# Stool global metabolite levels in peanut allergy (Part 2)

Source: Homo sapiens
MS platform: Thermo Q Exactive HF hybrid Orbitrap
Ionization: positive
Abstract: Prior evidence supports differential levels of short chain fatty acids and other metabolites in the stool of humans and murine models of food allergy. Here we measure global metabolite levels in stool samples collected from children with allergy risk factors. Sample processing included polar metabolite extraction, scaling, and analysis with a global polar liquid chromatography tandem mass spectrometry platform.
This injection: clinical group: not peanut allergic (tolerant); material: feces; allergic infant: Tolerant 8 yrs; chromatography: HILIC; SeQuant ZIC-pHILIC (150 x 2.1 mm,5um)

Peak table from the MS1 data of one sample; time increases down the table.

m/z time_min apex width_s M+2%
251.2005 2.95 1.3e5 21 -
549.3450 2.98 5.4e5 17 -
315.2539 2.98 5.4e5 16 -
328.2490 2.98 3.2e5 16 -
315.2286 2.98 2.7e5 12 -
380.2422 2.98 2.4e5 19 -
280.2351 2.98 2.3e5 18 -
190.0503 2.98 1.9e5 12 -
105.0704 2.98 1.9e5 12 -
267.1236 2.98 1.9e5 10 -
547.3286 2.98 1.7e5 21 -
309.2063 2.98 1.6e5 23 -
339.2518 2.98 1.4e5 9 -
321.2434 2.98 1.3e5 19 -
269.2119 2.98 1.3e5 23 -
312.2540 2.98 1.3e5 21 -
332.2799 3.01 8.9e5 12 -
243.1832 3.01 3.8e5 14 -
334.2946 3.01 3.8e5 14 -
293.2115 3.01 3.5e5 27 -
388.1830 3.01 3.2e5 13 -
883.4111 3.01 2.6e5 20 -
311.2217 3.01 2.3e5 27 -
301.2115 3.01 2.1e5 12 -
318.2710 3.01 2.0e5 16 -
249.1852 3.01 1.3e5 29 -
337.2361 3.01 1.3e5 20 -
313.2375 3.03 5.7e5 16 -
334.2959 3.03 4.3e5 16 -
116.0534 3.03 4.0e5 12 -
223.1696 3.03 3.4e5 24 -
232.1700 3.03 2.4e5 12 -
210.1353 3.03 2.4e5 11 -
241.1799 3.03 1.9e5 25 -
319.2279 3.03 1.5e5 18 -
392.2557 3.03 1.4e5 14 -
280.1917 3.03 1.3e5 8 -
116.0533 3.06 4.2e5 8 -
316.2124 3.06 3.9e5 12 -
256.1699 3.06 3.0e5 16 -
